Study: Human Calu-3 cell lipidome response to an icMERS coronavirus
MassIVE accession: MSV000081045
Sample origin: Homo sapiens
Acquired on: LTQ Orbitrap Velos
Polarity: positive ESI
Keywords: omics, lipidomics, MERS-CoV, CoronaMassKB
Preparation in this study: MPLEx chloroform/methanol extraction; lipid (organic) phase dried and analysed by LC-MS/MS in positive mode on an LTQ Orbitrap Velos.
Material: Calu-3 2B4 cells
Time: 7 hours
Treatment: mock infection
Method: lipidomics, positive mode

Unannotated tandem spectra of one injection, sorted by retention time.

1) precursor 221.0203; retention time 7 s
m_z: [118.9836, 128.9536, 137.0817, 146.9972, 161.0809]
intensity: [25, 25, 100, 41, 30]

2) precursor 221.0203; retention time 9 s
m_z: [65.0677, 86.9921, 95.0888, 99.0258, 120.8390, 121.9578, 125.1230, 132.9745, 134.9286, 145.1545, 147.0973, 152.9752, 156.9937, 159.1176, 161.0676, 162.0504, 165.1089, 174.9499, 177.1314, 178.1227, 179.0524, 180.0421, 191.2345, 193.0663, 193.9879, 202.9806, 204.1429]
intensity: [4, 6, 14, 5, 6, 11, 12, 12, 13, 4, 16, 7, 8, 8, 25, 10, 12, 18, 7, 14, 49, 5, 6, 12, 7, 100, 15]

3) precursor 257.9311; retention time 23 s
m_z: [85.0857, 121.1004, 124.1400, 137.9952, 165.9939, 169.0935, 181.0589, 185.2187, 187.0361, 188.1597, 196.9058, 199.0791, 214.2158, 215.2087, 216.2437, 216.9814, 222.2682, 239.1425, 240.1916, 241.0981]
intensity: [12, 14, 6, 26, 14, 12, 10, 23, 23, 14, 27, 15, 4, 35, 48, 70, 31, 100, 36, 62]

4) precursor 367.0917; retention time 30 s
m_z: [164.8253, 169.1252, 221.1171, 225.2252, 233.0235, 251.1530, 266.1861, 271.2285, 279.2433, 283.1675, 284.7117, 291.0326, 293.1454, 306.9059, 308.0625, 309.0368, 309.7808, 311.0467, 321.2336, 323.0212, 324.3394, 327.0412, 339.3809, 340.1945, 346.9597, 349.3760, 350.0819]
intensity: [3, 3, 8, 6, 4, 3, 5, 7, 5, 6, 4, 6, 3, 7, 11, 100, 5, 3, 3, 8, 6, 4, 4, 40, 3, 22, 14]

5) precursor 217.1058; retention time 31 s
m_z: [114.9829, 128.9815, 133.0494, 143.0296, 147.0441, 154.9741, 157.1018, 158.1409, 159.0321, 173.0525, 175.1337, 175.9823, 189.1642, 199.0565]
intensity: [4, 10, 11, 3, 4, 78, 18, 11, 4, 100, 9, 16, 4, 74]

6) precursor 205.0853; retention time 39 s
m_z: [109.0448, 121.0441, 122.0601, 128.9508, 146.8683, 149.0460, 159.1841, 162.0392, 163.1811, 164.0199, 165.1552, 181.7992, 187.2207, 188.1314, 189.0297]
intensity: [12, 18, 20, 8, 7, 22, 20, 19, 18, 100, 13, 6, 12, 26, 7]

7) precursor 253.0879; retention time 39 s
m_z: [59.0723, 84.9074, 96.9765, 98.9666, 111.0840, 123.0143, 125.0656, 128.9405, 133.1172, 135.1004, 151.1012, 153.0631, 154.9945, 165.2012, 175.0946, 176.9340, 179.1917, 182.1015, 193.1438, 194.1791, 195.0531, 196.1068, 197.1891, 207.1740, 211.1190, 217.1561, 235.1047, 236.1655]
intensity: [7, 4, 5, 5, 7, 5, 4, 6, 8, 6, 6, 4, 4, 8, 10, 17, 4, 5, 14, 6, 22, 8, 8, 17, 10, 13, 100, 12]

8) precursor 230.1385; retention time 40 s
m_z: [122.1055, 123.9448, 128.8308, 148.8505, 155.0607, 186.0829, 192.1974, 230.1393]
intensity: [2, 1, 2, 2, 2, 2, 2, 100]

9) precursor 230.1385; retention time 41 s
m_z: [90.0712, 128.0230, 140.0096, 141.1076, 156.1838, 166.1999, 170.0243, 171.0831, 184.1197, 198.0356, 212.0136, 213.1005]
intensity: [5, 20, 10, 8, 10, 8, 100, 12, 29, 9, 13, 34]

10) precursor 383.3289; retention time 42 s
m_z: [128.9560, 135.1798, 153.0166, 157.0899, 159.1287, 175.1442, 179.0381, 197.1743, 207.2316, 211.0096, 217.0111, 221.2145, 233.2407, 239.0689, 247.2357, 253.2726, 258.2342, 265.1178, 267.8068, 277.3003, 281.0454, 285.1250, 295.2604, 299.1882, 317.0972, 318.0495, 322.9708, 325.2371, 326.0762, 327.0574, 338.9177, 340.6725, 356.9958, 359.0080, 365.1415, 366.0494]
intensity: [12, 5, 6, 6, 8, 10, 18, 6, 16, 8, 13, 6, 6, 12, 62, 23, 10, 6, 7, 10, 8, 14, 6, 5, 11, 6, 48, 27, 6, 45, 23, 26, 8, 5, 100, 18]

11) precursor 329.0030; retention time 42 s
m_z: [98.9835, 175.0212, 176.9897, 211.0766, 223.2829, 245.1505, 251.0764, 252.1894, 253.1172, 267.3164, 269.1156, 284.9562, 293.0998, 302.9333, 311.2203, 312.1243]
intensity: [4, 11, 10, 6, 4, 6, 75, 7, 100, 5, 10, 8, 8, 6, 17, 8]

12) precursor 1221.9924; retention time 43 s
m_z: [1088.7733, 1177.7760, 1201.1244, 1204.7419]
intensity: [64, 100, 26, 32]
